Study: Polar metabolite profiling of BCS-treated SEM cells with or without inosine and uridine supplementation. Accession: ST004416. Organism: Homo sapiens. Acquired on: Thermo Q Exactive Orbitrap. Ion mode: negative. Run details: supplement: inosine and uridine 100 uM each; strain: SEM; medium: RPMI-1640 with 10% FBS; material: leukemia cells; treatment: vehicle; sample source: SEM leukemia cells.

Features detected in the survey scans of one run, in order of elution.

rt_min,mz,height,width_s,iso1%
0.66,211.098,2.0e4,16,-
0.66,338.973,2.0e4,20,-
0.66,228.014,2.0e4,12,-
0.68,147.031,4.3e5,92,-
0.68,124.005,4.2e4,8,-
0.68,227.185,2.5e4,13,-
0.68,365.975,2.2e4,46,-
0.70,106.042,1.6e5,5,-
0.70,402.887,2.5e4,14,-
0.70,163.063,2.2e4,12,-
0.70,139.011,2.2e4,6,-
0.70,73.017,2.1e4,16,-
0.74,328.184,2.8e4,23,-
0.74,335.902,2.2e4,12,-
0.74,169.015,2.0e4,23,-
0.76,94.977,3.0e4,46,-
0.76,319.899,2.8e4,28,-
0.76,398.958,2.7e4,30,-
0.76,196.026,2.6e4,56,-
0.76,155.987,2.0e4,17,-
0.78,151.052,2.4e4,58,-
0.78,309.916,2.3e4,24,-
0.80,323.169,3.4e4,64,-
0.80,227.093,2.1e4,8,-
0.80,242.221,2.0e4,13,-
0.80,139.053,1.9e4,8,-
0.82,112.989,1.1e5,10,-
0.82,112.014,2.2e4,14,-
0.84,138.021,6.5e5,54,-
0.84,216.993,2.1e4,19,-
0.84,126.906,2.0e4,16,-
0.84,239.060,2.0e4,42,-
0.86,147.021,2.9e4,82,-
0.86,153.993,2.3e4,47,-
0.86,123.030,2.3e4,13,-
0.86,227.129,2.2e4,52,-
0.86,142.052,2.2e4,11,-
0.86,190.016,2.0e4,16,-
0.88,94.984,2.4e4,11,-
0.88,92.027,2.2e4,12,-
0.88,299.913,2.1e4,17,-
0.88,119.000,2.1e4,12,-
0.88,227.185,2.0e4,16,-
0.88,405.286,1.9e4,11,-
0.90,260.928,2.0e4,11,-
0.90,199.955,2.0e4,29,-
0.90,224.166,2.0e4,6,-
0.90,285.271,1.9e4,6,-
0.92,149.037,2.7e4,59,-
0.92,282.252,2.4e4,53,-
0.92,155.987,2.2e4,17,-
0.92,130.016,1.9e4,20,-
0.94,544.966,2.6e4,53,-
0.94,165.998,2.4e4,19,-
0.94,197.098,2.4e4,18,-
0.94,395.000,1.9e4,11,-
0.94,211.146,1.9e4,26,-
0.96,124.005,3.9e4,14,-
0.96,337.311,2.3e4,26,-
0.96,225.150,2.2e4,12,-
0.96,870.591,2.1e4,17,-
0.96,270.208,2.0e4,6,-
0.98,119.036,2.3e4,35,-
1.00,299.259,2.2e4,53,-
1.00,164.985,2.1e4,19,-
1.00,319.899,2.1e4,10,-
1.02,108.005,2.2e4,10,-
1.02,211.135,2.1e4,14,-
1.04,223.029,2.4e4,50,-
1.04,214.072,2.4e4,52,-
1.06,141.022,3.4e4,30,-
1.06,94.984,2.8e4,19,-
1.06,309.153,2.2e4,34,-
1.06,125.901,2.0e4,20,-
1.06,142.052,1.9e4,14,-
1.08,124.005,4.3e4,5,-
1.08,388.968,2.4e4,53,-
1.08,117.057,1.9e4,19,-
1.10,438.966,2.1e4,25,-
1.12,288.950,1.9e4,26,-
1.14,644.961,2.9e4,25,-
1.14,309.101,2.5e4,35,-
1.14,285.271,2.2e4,19,-
1.16,352.322,6.7e4,6,-
1.16,124.005,3.8e4,6,-
1.16,398.958,2.6e4,6,-
1.16,197.997,2.4e4,67,-
1.16,73.017,2.2e4,13,-
1.16,118.031,2.2e4,8,-
1.16,108.023,2.2e4,16,-
1.16,766.543,2.0e4,23,-
1.18,530.465,3.9e4,49,-
1.18,79.957,2.2e4,47,-
1.18,279.907,2.0e4,12,-
1.20,240.993,6.8e4,76,-
1.20,260.918,2.3e4,35,-
1.24,299.913,2.6e4,18,-
1.26,201.078,3.1e4,26,-
1.26,227.185,2.6e4,32,-
1.26,328.184,2.3e4,37,-
1.28,141.022,3.9e4,20,-
1.28,145.088,3.2e4,86,-
1.30,112.989,1.1e5,26,-
1.30,132.058,3.0e4,11,-
1.30,380.977,3.0e4,65,-
1.30,273.976,2.7e4,30,-
1.30,139.977,1.9e4,26,-
1.32,106.042,2.9e5,5,-
1.32,148.053,3.4e4,14,-
1.32,120.058,3.1e4,16,-
1.32,92.026,2.6e4,16,-
1.32,186.105,2.4e4,54,-
1.32,219.940,2.3e4,14,-
1.32,239.060,2.1e4,12,-
1.34,500.151,2.0e4,11,-
1.36,283.191,3.5e4,65,-
1.36,398.958,2.6e4,22,-
1.36,299.202,2.6e4,44,-
1.38,94.984,3.0e4,13,-
1.38,124.053,2.2e4,25,-
1.38,314.168,2.1e4,23,-
1.38,228.014,2.0e4,17,-
1.40,143.036,2.9e4,34,-
1.40,135.058,2.2e4,10,-
1.40,130.052,2.2e4,38,-
1.40,211.135,2.0e4,17,-
1.42,124.005,4.4e4,17,-
1.42,302.928,2.8e4,84,-
1.42,216.993,2.6e4,20,-
1.42,215.093,2.6e4,40,-
1.42,197.098,2.5e4,10,-
1.42,325.167,2.4e4,13,-
1.42,215.129,2.3e4,19,-
1.42,103.041,2.3e4,24,-
1.42,402.887,2.2e4,29,-
1.42,130.016,2.0e4,13,-
1.44,458.909,4.1e4,74,-
1.44,229.145,2.4e4,30,-
1.46,139.011,3.2e4,44,-
1.46,108.005,2.4e4,18,-
1.46,125.902,2.1e4,10,-
1.48,427.940,5.7e4,36,-
1.48,184.962,2.2e4,26,-
1.50,112.000,3.3e4,67,-
1.50,94.984,2.9e4,13,-
1.50,115.008,2.5e4,68,-
1.50,517.211,2.0e4,17,-
1.50,211.146,1.9e4,12,-
1.52,199.008,3.3e4,72,-
1.52,173.047,2.6e4,41,-
1.52,210.973,2.0e4,23,-
1.54,191.109,2.4e4,24,-
1.54,151.052,2.4e4,23,-
1.56,135.046,2.9e4,72,-
1.58,153.993,2.5e4,25,-
1.58,353.201,1.9e4,14,-
1.58,133.067,1.9e4,12,-
1.60,80.965,1.4e6,14,-
1.60,365.975,1.9e4,19,-
1.62,790.941,6.4e4,30,39
1.62,394.992,4.2e4,70,-
1.62,328.925,2.1e4,7,-
1.64,309.153,2.8e4,28,-
1.64,149.110,2.2e4,42,-
1.66,257.212,2.5e4,46,-
1.70,106.042,4.6e5,5,-
1.70,83.025,1.3e5,7,-
1.70,91.030,8.1e4,6,-
1.70,163.063,3.6e4,28,-
1.72,175.026,6.6e5,28,-
1.72,707.144,1.2e5,8,33
1.74,869.533,5.4e4,6,-
1.74,217.043,5.2e4,52,-
1.74,410.996,3.8e4,5,-
1.76,865.507,3.5e5,8,47
1.76,819.522,3.1e5,10,43
1.76,148.995,1.7e5,87,-
1.76,534.302,1.3e5,7,-
1.76,325.167,1.1e5,7,-
1.76,907.536,9.0e4,6,-
1.76,596.962,5.0e4,7,-
1.78,911.568,2.6e5,8,-
1.78,909.554,2.0e5,7,-
1.78,889.579,1.6e5,7,-
1.78,813.552,1.5e5,6,-
1.78,839.569,1.5e5,6,-
1.78,860.542,1.0e5,5,-
1.78,456.274,8.6e4,4,-
1.80,883.539,1.4e6,23,-
1.80,484.305,5.7e5,10,30
1.80,775.554,3.0e5,8,-
1.80,765.531,2.2e5,5,-
1.80,858.527,1.5e5,6,-
1.80,332.676,1.4e5,6,-
1.80,87.619,1.0e5,5,-
1.82,654.304,1.2e6,10,41
1.82,748.531,4.7e5,43,58
1.82,862.559,3.8e5,10,-
1.82,122.991,3.0e5,7,-
1.84,836.549,7.0e5,24,44
1.84,872.605,2.8e5,7,-
1.86,281.248,1.4e6,20,-
1.86,268.983,5.3e5,14,-
1.86,869.579,3.8e5,7,-
1.86,193.008,2.8e5,5,-
1.88,241.218,8.4e5,21,-
1.88,835.536,6.6e5,15,-
1.90,153.993,1.1e6,10,-
1.90,870.590,8.4e5,28,54
1.90,279.160,8.0e5,9,-
1.90,309.174,6.2e5,17,-
1.90,108.004,5.5e5,6,-
1.92,265.148,1.5e6,23,-
1.92,179.018,1.1e6,24,-
1.92,818.559,9.3e5,26,64
1.92,422.762,9.1e5,7,-
1.92,378.808,9.1e5,7,-
1.92,764.528,6.9e5,32,-
1.92,348.037,6.1e5,23,-
1.92,269.248,5.6e5,25,-
1.92,253.217,4.7e5,11,-
1.92,363.978,3.6e5,9,-
1.93,94.226,1.0e6,8,-
1.93,834.532,8.0e5,24,-
1.93,122.992,6.8e5,8,-
1.93,284.260,5.0e5,18,-
1.93,787.537,4.6e5,13,-
1.95,749.192,1.4e6,26,46
1.95,326.188,1.4e6,29,-
1.95,792.543,1.3e6,30,55
1.95,340.203,6.6e5,26,-
1.95,736.177,6.5e5,11,-
1.95,721.159,4.9e5,13,-
1.95,81.046,4.6e5,49,-
1.95,743.544,3.4e5,13,-
1.97,251.096,1.2e6,23,-
1.97,229.017,9.1e5,17,-
1.97,861.555,8.5e5,25,-
1.97,760.518,8.3e5,28,-
1.97,844.575,6.6e5,20,-
1.97,884.542,6.5e5,28,-
1.97,842.560,4.9e5,13,-
1.97,106.996,4.9e5,15,-
1.99,848.606,1.7e6,21,43
1.99,506.978,6.0e5,56,-
1.99,812.547,5.2e5,32,-
2.01,138.021,1.5e6,41,-
2.01,423.231,1.2e6,5,-
2.01,378.814,1.1e6,13,-
2.01,379.206,1.1e6,11,-
2.01,334.001,1.1e6,16,-
2.01,422.769,1.1e6,15,-
2.01,863.570,9.8e5,19,-
2.01,365.991,8.0e5,21,-
2.01,689.155,7.1e5,25,-
2.01,786.533,6.9e5,24,-
2.01,135.987,6.9e5,23,-
2.01,225.011,6.7e5,23,-
2.01,248.582,6.3e5,7,-
2.01,262.988,4.8e5,6,-
2.01,316.011,4.6e5,21,-
2.01,154.049,3.6e5,5,-
2.01,396.960,3.2e5,8,-
2.03,154.986,8.8e5,18,-
2.03,767.547,7.5e5,36,-
2.03,289.024,7.0e5,25,-
2.03,154.997,6.4e5,21,-
2.03,375.249,5.8e5,26,-
2.03,94.995,5.6e5,17,-
2.03,94.336,5.3e5,22,-
2.03,241.073,4.1e5,7,-
2.03,94.335,4.0e5,26,-
2.05,124.000,1.5e6,25,-
2.05,297.153,1.4e6,33,-
2.05,290.990,1.1e6,22,-
2.05,744.556,8.0e5,24,-
2.05,107.992,4.6e5,11,-
2.07,105.752,1.3e6,24,-
2.07,257.989,1.3e6,18,-
2.07,94.753,1.2e6,23,-
2.07,878.976,1.2e6,17,-
2.07,227.017,8.8e5,15,-
2.07,763.565,8.8e5,29,38
2.07,763.208,7.5e5,29,-
2.07,106.996,6.9e5,8,-
2.07,722.516,5.9e5,29,-
2.07,154.964,5.7e5,18,-
2.07,363.978,5.2e5,20,-
2.07,288.016,5.0e5,29,-
2.07,717.394,4.4e5,18,-
2.09,168.967,1.4e6,24,-
2.09,382.998,1.4e6,23,-
2.09,94.226,1.4e6,11,-
2.09,94.113,1.3e6,22,-
2.09,366.982,1.1e6,21,-
2.09,847.595,1.0e6,37,-
2.09,154.998,9.2e5,9,-
2.09,549.959,5.5e5,11,-
2.09,889.581,5.0e5,7,-
2.11,351.004,9.0e5,22,-
2.11,350.015,8.5e5,10,-
2.11,498.289,7.6e5,9,-
2.11,485.992,5.2e5,18,-
2.13,258.008,1.6e6,24,-
2.13,379.039,1.6e6,25,-
2.13,199.171,1.5e6,23,-
2.13,171.140,1.3e6,18,-
2.13,426.986,1.0e6,24,-
2.13,229.987,8.3e5,24,-
2.13,150.016,8.0e5,17,-
2.13,138.987,7.5e5,21,-
2.13,868.575,6.4e5,39,-
2.13,221.082,5.9e5,18,-
2.13,482.254,5.4e5,21,-
2.13,675.102,4.8e5,16,-
2.13,391.023,4.8e5,15,-
2.13,156.997,4.6e5,24,-
2.13,154.982,3.9e5,16,-
2.13,81.046,3.6e5,20,-
2.14,547.962,1.3e6,18,-
2.14,210.041,1.1e6,25,-
2.14,735.174,1.0e6,25,-
2.14,185.970,1.0e6,30,-
2.14,135.031,9.7e5,5,-
2.14,423.043,9.3e5,13,-
2.14,423.224,8.4e5,8,-
2.14,205.160,8.0e5,17,-
2.14,448.306,5.4e5,10,-
2.14,321.001,4.5e5,13,-
2.16,80.965,1.5e6,48,-
2.16,85.004,5.6e5,21,-
2.16,673.369,5.5e5,11,-
2.18,766.544,1.6e6,39,-
2.18,99.009,4.0e5,14,-
2.18,629.340,3.5e5,11,-
2.18,95.980,3.3e5,7,-
2.20,192.050,1.5e6,11,-
2.20,333.091,1.1e6,15,-
2.20,682.014,8.6e5,17,-
2.20,266.032,6.5e5,28,-
2.20,438.991,6.5e5,34,-
2.20,761.422,5.6e5,13,-
2.20,159.104,3.2e5,7,-
2.20,765.531,3.0e5,8,-
2.20,768.555,2.8e5,32,-
2.22,860.615,4.8e5,11,-
2.22,835.537,3.6e5,10,-
2.22,395.001,2.8e5,8,-
2.22,164.019,2.7e5,15,-
2.22,879.981,2.6e5,17,-
2.24,822.582,4.2e5,37,-
2.24,379.199,3.8e5,14,-
2.24,185.119,3.3e5,7,-
2.24,585.314,3.1e5,11,-
2.24,181.017,3.0e5,8,-
2.24,236.039,2.6e5,8,-
2.26,212.076,1.5e6,18,-
2.26,129.094,1.1e6,10,-
2.26,171.104,1.1e6,13,-
2.26,165.042,3.4e5,15,-
2.28,214.146,1.3e6,8,-
2.28,279.160,2.3e5,13,-
2.28,230.995,2.0e5,14,-
2.30,241.145,5.5e5,16,-
2.30,256.156,5.0e5,5,-
2.30,258.171,4.5e5,14,-
2.30,241.085,3.5e5,7,-
2.30,183.013,2.0e5,22,-
2.30,109.042,1.5e5,9,-
2.32,115.078,1.2e6,10,-
2.32,243.160,7.3e5,9,-
2.32,121.000,6.1e5,7,-
2.32,122.992,5.1e5,11,-
2.32,226.182,4.8e5,15,-
2.32,121.078,4.2e5,3,-
2.32,199.098,2.9e5,12,-
2.32,200.998,2.7e5,44,-
2.32,541.286,2.2e5,6,-
2.32,115.005,2.1e5,37,-
2.34,173.119,6.7e5,15,-
2.34,182.029,3.0e5,11,-
2.34,127.005,1.8e5,17,-
2.34,237.125,1.6e5,17,-
2.34,215.149,1.6e5,10,-
2.34,187.098,1.3e5,13,-
2.36,237.052,5.8e5,15,-
2.36,350.016,4.6e5,10,-
2.36,154.997,2.2e5,6,-
2.36,88.988,2.0e5,7,-
2.36,217.043,2.0e5,10,-
2.36,200.003,1.9e5,18,-
2.37,279.992,7.9e5,14,-
2.37,378.813,4.6e5,9,-
2.37,790.550,3.1e5,9,-
2.37,209.010,2.0e5,10,-
2.37,498.289,1.8e5,7,-
2.39,192.013,1.4e6,12,-
2.39,274.003,1.4e6,9,-
2.39,129.057,1.1e6,17,-
2.39,121.042,7.4e5,12,-
